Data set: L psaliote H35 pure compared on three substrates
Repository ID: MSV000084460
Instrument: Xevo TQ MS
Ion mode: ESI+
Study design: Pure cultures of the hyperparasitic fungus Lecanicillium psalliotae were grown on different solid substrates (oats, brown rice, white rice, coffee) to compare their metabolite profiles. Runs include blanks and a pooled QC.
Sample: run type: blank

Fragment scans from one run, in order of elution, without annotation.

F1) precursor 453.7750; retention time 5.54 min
#mz|Int. [%]
155.0659|100
210.1849|48
224.9621|66
246.8213|33
302.1476|53
313.7571|44
330.8074|27
330.9520|45
336.1810|69
372.8029|27
372.9923|34
375.1840|51
378.9552|28
409.1223|34
413.2599|83
413.2816|37
413.4684|46
414.9512|57

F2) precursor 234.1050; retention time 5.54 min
#mz|Int. [%]
93.0342|13
95.0841|12
104.9674|12
105.0753|39
107.9613|33
113.9406|21
122.9331|24
128.9250|10
150.9715|19
163.1388|18
179.0824|11
194.9489|54
195.0784|15
195.9179|57
195.9305|100
196.9307|14
197.0381|24
204.0845|11

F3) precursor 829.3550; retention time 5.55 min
#mz|Int. [%]
131.0768|31
142.9197|30
156.0471|31
174.9700|54
271.3108|31
309.0934|53
310.0526|30
390.9792|56
405.0945|31
431.4370|74
435.8393|100
548.1918|43
589.5980|47
592.0315|60
620.8029|36
724.7919|67
783.2527|51
787.3379|31

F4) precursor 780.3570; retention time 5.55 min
#mz|Int. [%]
210.0000|29
245.1064|29
265.0738|81
279.1565|43
287.1487|13
309.0975|100
429.1218|14
457.0930|14
501.1409|39
541.5585|15
546.1676|17
557.1527|15
578.7168|15
579.5496|26
621.7315|15
723.7817|21
738.2283|20
739.0402|21

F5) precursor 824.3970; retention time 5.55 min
#mz|Int. [%]
111.0434|29
149.0194|27
155.0719|20
193.0484|26
265.0674|81
308.0052|29
309.0946|100
310.1004|40
385.0882|26
391.1397|24
429.1059|42
441.3870|29
501.1112|22
501.1404|69
545.1694|38
578.2842|21
629.7795|21
645.2196|19

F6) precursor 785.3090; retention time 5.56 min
#mz|Int. [%]
133.0890|71
197.1372|36
290.1371|28
309.0909|35
415.1322|28
462.2441|28
462.7665|39
476.3611|28
483.1128|100
503.1419|34
504.1672|32
525.4257|52
536.2544|29
541.1371|46
546.2625|34
668.0838|34
683.2435|85
739.2269|48

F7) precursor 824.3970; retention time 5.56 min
#mz|Int. [%]
155.0714|23
265.0696|25
289.1289|58
309.0992|100
310.0848|33
385.0912|22
429.1091|33
429.1258|25
501.1415|79
524.0682|35
545.1370|48
621.5955|27
622.1371|54
665.2659|25
668.2148|36
669.5831|21
783.2809|22
817.8167|21

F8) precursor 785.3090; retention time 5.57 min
#mz|Int. [%]
276.1503|34
479.8193|27
480.9933|32
489.1926|25
506.1167|42
510.8170|70
527.2097|38
542.1451|47
542.7294|29
574.6075|30
581.3030|48
597.1589|29
620.0295|67
654.7272|28
717.2537|84
718.2440|37
723.9555|53
739.2295|100

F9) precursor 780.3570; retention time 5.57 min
#mz|Int. [%]
151.0593|48
178.1313|18
196.0583|19
245.1083|28
265.0703|46
289.1315|32
309.0908|36
385.0927|20
429.1164|23
457.1068|42
501.1205|24
501.1416|100
513.5588|21
532.7070|19
606.3340|26
699.4069|35
718.2392|25
754.6804|17

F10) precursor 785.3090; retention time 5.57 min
#mz|Int. [%]
71.0458|24
111.0466|16
193.0545|27
311.1234|14
357.1372|17
503.9194|18
538.7726|19
547.1718|15
550.8844|24
604.6484|24
605.9727|29
619.6132|16
657.7671|43
714.2016|16
739.2112|100
739.5397|18
740.2268|25
783.7458|22

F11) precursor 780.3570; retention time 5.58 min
#mz|Int. [%]
193.0542|26
237.0715|14
265.0732|43
308.0271|24
309.0960|64
457.1091|44
458.1298|16
482.1665|17
494.4688|14
501.1386|100
501.1667|22
502.1428|60
545.1728|16
550.7888|20
672.5825|16
673.2100|18
733.2112|15
770.8991|37

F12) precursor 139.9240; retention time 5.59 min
#mz|Int. [%]
59.8904|23
89.9241|26
98.9614|24
100.9560|13
102.0056|65
102.0151|100
112.9904|14

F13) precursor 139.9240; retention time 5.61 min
#mz|Int. [%]
60.9894|13
98.9616|75
99.8929|10
100.9575|32
101.9577|7
102.0123|100
112.0831|7
115.0561|9
120.0219|8

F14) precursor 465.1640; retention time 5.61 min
#mz|Int. [%]
89.0590|37
154.0499|24
261.1065|27
269.0841|57
286.0158|50
299.7124|27
305.1142|25
313.3390|45
331.2816|72
334.8013|27
337.0229|26
338.1555|100
383.1432|71
385.1372|89
386.1098|31
401.0770|29
401.1483|38
414.2161|28

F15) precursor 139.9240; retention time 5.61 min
#mz|Int. [%]
57.9381|7
98.9542|6
98.9634|38
100.9586|7
102.0156|100
103.9609|10
116.0531|7
116.9732|9
120.0211|7
121.0388|7

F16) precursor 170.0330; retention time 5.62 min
#mz|Int. [%]
71.9359|14
72.9384|8
86.0178|10
88.0132|17
92.0568|15
93.0613|18
95.0629|9
96.9622|100
115.9782|13
127.9717|30
128.0595|10
128.9533|40
130.0096|77
130.9665|14
132.0086|9
154.0699|7
154.0906|16
168.0845|18

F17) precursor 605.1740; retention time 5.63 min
#mz|Int. [%]
57.0688|43
89.0606|57
131.0355|38
163.8158|38
204.0851|48
240.0890|100
264.0431|59
431.1298|43
435.2017|80
467.8812|41
486.6901|49
547.3658|47
549.0655|57
549.0882|71
553.3559|75
567.7376|53
569.4643|49
595.5208|40

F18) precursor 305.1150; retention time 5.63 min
#mz|Int. [%]
99.9637|25
156.8909|85
172.8578|29
175.9608|12
177.8657|23
181.1181|11
184.8857|100
193.0468|11
222.0896|15
222.9665|14
223.8596|29
264.1146|29
265.0727|13
267.0123|20
267.0495|13
268.1118|16
270.9735|12
291.2388|11

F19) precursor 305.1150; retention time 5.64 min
#mz|Int. [%]
105.0326|23
107.1072|18
126.9706|12
149.0276|14
151.9303|18
156.8920|59
172.8675|35
184.8699|54
184.8858|100
185.8837|25
221.9920|17
223.8666|17
224.1212|40
224.2081|21
224.8860|20
224.9490|11
247.1832|12
267.0191|21

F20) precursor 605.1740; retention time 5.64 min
#mz|Int. [%]
116.0523|45
117.0599|33
128.1431|33
133.0900|24
172.1138|30
173.1243|28
204.0937|46
225.9364|50
320.2947|34
332.0032|45
332.8320|54
395.8361|25
459.0738|45
476.3020|25
482.6514|35
549.0750|100
560.2108|28
567.3094|35

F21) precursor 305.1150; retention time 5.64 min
#mz|Int. [%]
118.8619|14
149.0255|19
151.9240|42
156.8929|100
157.8864|32
181.8536|17
182.8954|36
184.8819|94
185.8779|26
185.8963|37
193.0315|14
193.0530|19
221.9731|24
248.1424|17
261.2023|20
267.0519|21
269.1740|19
294.7497|54

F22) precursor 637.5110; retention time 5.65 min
#mz|Int. [%]
87.0425|22
101.0420|28
102.0737|39
106.0338|23
180.9387|31
181.1747|24
201.0108|77
240.8669|32
247.9765|22
273.2237|88
321.7496|56
378.6588|40
412.2756|26
437.9018|23
452.8456|100
467.8126|23
491.9522|28
493.9730|22

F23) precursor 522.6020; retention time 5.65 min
#mz|Int. [%]
124.0822|3
201.1163|3
303.8164|4
309.0306|2
313.9785|3
341.1620|4
380.7577|3
397.7749|6
398.7747|7
399.1102|3
400.1947|4
421.7590|2
422.7824|2
439.2611|3
440.1580|9
446.8478|10
504.4871|3
522.5957|100

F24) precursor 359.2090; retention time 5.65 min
#mz|Int. [%]
190.9818|32
214.1320|32
215.8596|51
218.8769|40
219.1335|32
229.8877|48
235.8482|32
255.8792|37
262.9543|36
262.9914|100
276.8819|47
276.9948|32
279.9704|32
281.0061|46
286.9897|32
304.1968|31
319.0663|32
341.2549|73

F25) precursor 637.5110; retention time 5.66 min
#mz|Int. [%]
89.0587|57
133.0854|63
162.0428|42
356.2062|36
358.6539|44
367.7050|38
437.7009|47
454.9553|41
488.8827|37
511.4617|52
511.8013|64
513.7160|51
535.1661|38
555.0131|100
555.1097|52
583.0436|57
617.1642|94
620.6395|89

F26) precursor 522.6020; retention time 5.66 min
#mz|Int. [%]
245.0939|6
290.1378|3
323.0449|3
338.9274|3
357.0706|4
366.7287|4
370.8633|4
396.9890|3
399.1247|12
417.1334|5
423.7585|4
429.0786|4
439.1632|6
440.1598|5
442.1553|3
470.1468|3
490.3080|4
522.5969|100

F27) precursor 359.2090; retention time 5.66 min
#mz|Int. [%]
160.0002|52
169.8775|94
186.9023|67
203.0991|67
215.8669|61
220.0230|64
225.1945|48
233.8496|57
243.8570|66
260.8644|57
277.8312|57
313.1362|49
316.1949|60
318.0428|67
319.9082|51
321.1264|69
337.2948|100
341.2356|49

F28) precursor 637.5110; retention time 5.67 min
#mz|Int. [%]
87.0500|69
89.0561|80
130.0605|41
177.1152|42
205.0680|44
277.1771|41
383.6770|49
423.9975|100
448.8086|45
469.5004|93
508.6572|44
510.3875|59
514.1187|51
515.8160|47
515.8840|66
534.1838|77
558.9192|84
629.5859|73

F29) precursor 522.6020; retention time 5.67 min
#mz|Int. [%]
111.0751|6
163.0030|5
177.1134|3
255.2341|4
263.1016|3
341.2708|5
398.7622|5
399.1290|6
400.1378|7
401.1144|12
401.2917|6
409.4930|3
440.6988|5
442.1542|4
443.1001|3
458.1825|12
475.1581|6
522.5958|100

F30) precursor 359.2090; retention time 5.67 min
#mz|Int. [%]
81.0742|40
168.8719|40
174.9241|82
211.0029|28
217.8544|30
218.8593|47
232.8446|32
234.9291|89
250.0072|61
252.9271|60
253.9497|28
254.8837|56
267.9739|36
284.1177|27
297.9627|47
311.9801|31
319.0627|100
319.2303|50

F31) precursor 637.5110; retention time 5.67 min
#mz|Int. [%]
89.0626|42
133.0843|38
184.0065|30
193.0565|29
200.8546|38
295.0627|27
302.8375|31
382.0331|62
382.7335|36
431.1047|28
438.7842|38
466.4690|51
495.0292|31
512.6588|100
534.8784|31
537.8563|55
622.6270|28
628.1213|62

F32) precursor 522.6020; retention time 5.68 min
#mz|Int. [%]
223.0666|23
291.9904|27
309.0871|38
343.0737|26
358.0911|22
361.9181|42
369.8130|92
378.2907|20
379.8587|34
399.1335|25
400.6745|19
402.8687|22
403.1161|100
440.1353|26
440.1523|43
441.1644|36
441.6889|25
444.1631|38

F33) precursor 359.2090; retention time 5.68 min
#mz|Int. [%]
143.0706|39
202.9263|32
219.0011|26
230.8677|52
235.8478|43
263.0059|31
279.8731|100
289.0289|38
300.8807|30
303.0732|26
319.0325|43
319.1245|24
319.2281|33
319.9227|29
321.1160|27
321.1485|64
325.1898|23
345.2817|42

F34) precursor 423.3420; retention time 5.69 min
#mz|Int. [%]
58.9554|19
122.9903|23
145.1003|22
168.8469|22
208.8977|29
262.2205|22
265.8931|21
282.2221|28
292.1121|28
318.1284|41
321.7849|26
338.0772|22
343.9248|22
370.3089|36
371.2940|81
371.3184|39
388.3172|100
393.0036|27

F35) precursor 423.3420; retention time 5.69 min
#mz|Int. [%]
99.0451|14
119.0903|15
213.1763|15
240.2274|35
280.7823|45
295.8960|28
299.2854|20
325.0028|14
342.7083|14
343.7011|22
353.2740|28
354.2938|16
371.2924|100
382.4077|16
383.2015|12
384.2361|15
388.3185|45
389.3219|33

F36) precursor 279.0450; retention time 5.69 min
#mz|Int. [%]
133.9124|5
151.0496|5
172.8625|8
186.0338|8
193.0973|6
195.9319|10
201.0469|100
234.8691|7
273.7684|5

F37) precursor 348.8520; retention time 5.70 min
#mz|Int. [%]
127.0074|18
131.8802|31
133.9494|18
154.8641|19
195.0423|39
219.8588|100
221.8485|15
221.8649|16
229.0405|34
237.8712|48
242.9013|18
265.8715|16
270.0969|24
280.9114|15
309.0470|17
309.0852|16
310.1589|18
347.1479|16

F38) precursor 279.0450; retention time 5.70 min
#mz|Int. [%]
109.1040|5
113.9583|5
113.9753|4
134.0969|6
151.9262|5
171.8633|4
173.0455|4
180.9989|6
195.9313|13
199.8553|4
201.0474|100
202.0508|13
213.8917|9
240.8897|7

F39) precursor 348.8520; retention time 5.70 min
#mz|Int. [%]
131.8801|25
133.8770|18
156.9856|25
179.0480|32
197.1366|33
204.0502|20
208.8396|20
219.8590|100
221.8537|23
221.8691|29
227.0686|53
227.9010|22
237.8671|35
253.1966|21
266.0872|20
292.8808|81
310.1638|21
331.1455|18

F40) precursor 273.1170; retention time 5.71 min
#mz|Int. [%]
137.9671|100
172.8502|32
175.8985|26
186.9539|35
191.9755|22
192.9256|25
193.9229|23
194.9512|18
206.0142|25
212.8777|55
213.8856|75
213.9465|26
225.8724|28
236.0238|17
246.2085|26
250.9859|47
251.2374|35
266.8894|42

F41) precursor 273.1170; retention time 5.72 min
#mz|Int. [%]
79.0001|36
152.9060|60
164.9396|34
168.9373|33
170.8710|31
172.8612|100
191.0181|33
191.9328|40
193.9303|98
214.8751|61
225.8649|99
229.2388|45
232.0769|34
234.9558|43
259.1128|38
264.9064|38
268.8835|35
273.1146|38

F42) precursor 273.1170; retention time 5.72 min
#mz|Int. [%]
135.9681|40
137.9651|100
139.8697|42
155.8565|20
162.0566|20
165.0741|33
169.0482|23
171.8529|20
172.8654|23
173.9252|21
190.9202|54
201.1287|26
207.0537|26
215.1432|26
225.8541|26
225.8748|36
226.8695|28
245.8769|23

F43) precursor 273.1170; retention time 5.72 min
#mz|Int. [%]
137.8846|36
140.8699|29
148.9703|31
152.9817|33
163.9114|28
171.9216|29
172.9494|86
172.9619|29
182.8742|29
188.9017|46
193.9355|34
226.8650|28
231.1664|32
232.9334|44
235.1699|100
256.1721|30
266.8907|36
268.9655|40

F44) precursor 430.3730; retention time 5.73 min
#mz|Int. [%]
61.9794|5
98.9855|50
108.9128|6
208.9540|7
241.9041|5
287.3581|18
303.7879|5
311.2950|100
312.2978|30
312.3146|6
349.7968|11
349.8641|4
376.7310|10
393.2912|17
393.3100|6

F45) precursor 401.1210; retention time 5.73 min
#mz|Int. [%]
70.0659|35
117.9609|40
122.0340|24
122.1341|41
130.9985|27
199.0998|50
217.0680|33
229.8670|32
273.7921|27
276.7816|48
277.9127|26
283.2610|97
288.0404|100
321.9351|38
332.1868|40
363.1857|32
382.3116|26
388.3026|42

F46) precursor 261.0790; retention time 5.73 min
#mz|Int. [%]
133.0021|100
133.9451|12
133.9926|12
134.0118|13
137.9635|13
149.0638|11
151.0700|12
158.9127|15
164.8698|13
167.9914|17
177.9231|41
178.9656|10
180.9557|10
193.0547|21
219.0613|16
219.9885|22
220.1084|12
234.1897|10

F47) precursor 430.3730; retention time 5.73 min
#mz|Int. [%]
89.0630|6
98.9854|22
302.9624|5
311.2943|100
312.2956|19
393.3011|6

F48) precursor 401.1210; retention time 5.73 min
#mz|Int. [%]
117.9583|29
137.9701|38
203.8779|26
204.9022|43
255.7989|34
256.2238|89
258.9229|39
270.8657|25
275.0470|23
283.2672|100
289.7946|24
301.8359|22
307.1276|26
317.8028|28
318.8064|30
320.8124|46
347.2527|30
359.1384|34

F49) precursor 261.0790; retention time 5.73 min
#mz|Int. [%]
80.0524|17
132.9123|57
133.0029|49
133.9085|13
136.9353|29
145.1019|16
148.0237|99
149.0221|14
152.9636|15
165.0024|21
167.9950|23
178.9675|100
179.1190|20
218.9355|31
219.9926|28
224.9695|14
245.1446|17
245.1571|33

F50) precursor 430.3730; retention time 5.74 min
#mz|Int. [%]
98.9834|15
309.9093|4
311.2942|100
312.2940|17
393.2956|6

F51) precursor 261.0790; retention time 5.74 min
#mz|Int. [%]
104.9759|17
133.0004|100
135.0664|28
136.9708|37
137.9635|31
161.1316|20
164.8674|24
165.9039|22
167.9944|22
177.9807|39
178.9580|20
189.0584|21
193.0462|42
201.1281|30
219.0522|19
223.0838|28
223.9087|19
234.0828|18

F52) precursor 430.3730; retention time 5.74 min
#mz|Int. [%]
98.9857|21
311.2940|100
312.2993|16
393.3038|6

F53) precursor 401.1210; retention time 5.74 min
#mz|Int. [%]
155.0650|15
201.8551|18
206.9729|15
216.0421|15
229.7903|39
258.8607|16
283.2624|100
286.8332|22
291.7943|32
317.7967|41
320.9341|22
341.2496|22
357.1593|14
373.0814|13
378.9004|21
382.2768|34
382.4025|15
399.0580|13

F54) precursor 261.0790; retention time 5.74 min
#mz|Int. [%]
65.0434|21
123.9566|19
133.0023|100
133.9944|31
134.9982|56
167.9955|43
174.0628|31
175.1537|27
177.9056|20
178.9129|43
178.9254|25
178.9666|57
180.8621|21
180.9610|37
193.0516|51
198.8666|34
201.0445|25
219.0587|61

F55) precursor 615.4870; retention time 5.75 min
#mz|Int. [%]
109.9067|35
140.9315|43
153.9102|35
157.8493|23
179.0016|100
185.8962|23
190.1935|45
261.8615|36
282.2398|39
283.1954|48
346.8732|55
359.0408|27
380.1040|24
403.9003|30
460.5476|34
469.2308|24
476.9182|30
563.8956|33

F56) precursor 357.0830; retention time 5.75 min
#mz|Int. [%]
133.9299|39
162.9856|32
189.1259|38
203.1884|44
225.0309|40
233.8631|29
235.8542|100
246.3026|87
255.8634|45
256.8887|33
257.7133|79
258.8510|33
279.9475|61
291.0435|41
296.2274|31
311.0992|61
311.1127|61
347.6628|42

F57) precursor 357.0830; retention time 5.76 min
#mz|Int. [%]
165.8763|19
184.8634|20
185.8951|24
187.9808|30
204.9877|58
206.1197|19
215.8638|65
216.9636|19
224.1751|24
233.8468|23
255.8716|100
273.9234|43
274.1990|36
277.9711|25
301.0372|21
311.1045|38
311.1187|41
317.0730|21

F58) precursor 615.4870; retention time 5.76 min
#mz|Int. [%]
89.0615|20
133.0856|100
179.9059|23
193.0451|26
243.8942|21
276.9445|16
303.1490|19
353.0140|29
356.0707|34
359.2411|37
378.8040|22
438.6989|21
453.1920|18
481.2759|25
489.6522|26
492.6626|23
506.6533|20
601.2009|22

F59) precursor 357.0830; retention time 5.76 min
#mz|Int. [%]
75.9315|61
157.9974|27
162.9914|42
203.8708|30
211.8786|26
215.8761|39
218.8565|41
230.8580|27
233.8559|41
255.8656|41
256.8925|40
260.9450|48
272.9229|26
300.1599|26
309.0105|64
311.1108|100
314.9450|32
337.6639|59

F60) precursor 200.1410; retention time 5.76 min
#mz|Int. [%]
72.9392|22
94.9307|15
100.0816|10
112.0200|8
116.9720|15
117.9599|12
142.1730|13
152.9425|18
162.0038|11
169.0600|12
181.1369|100
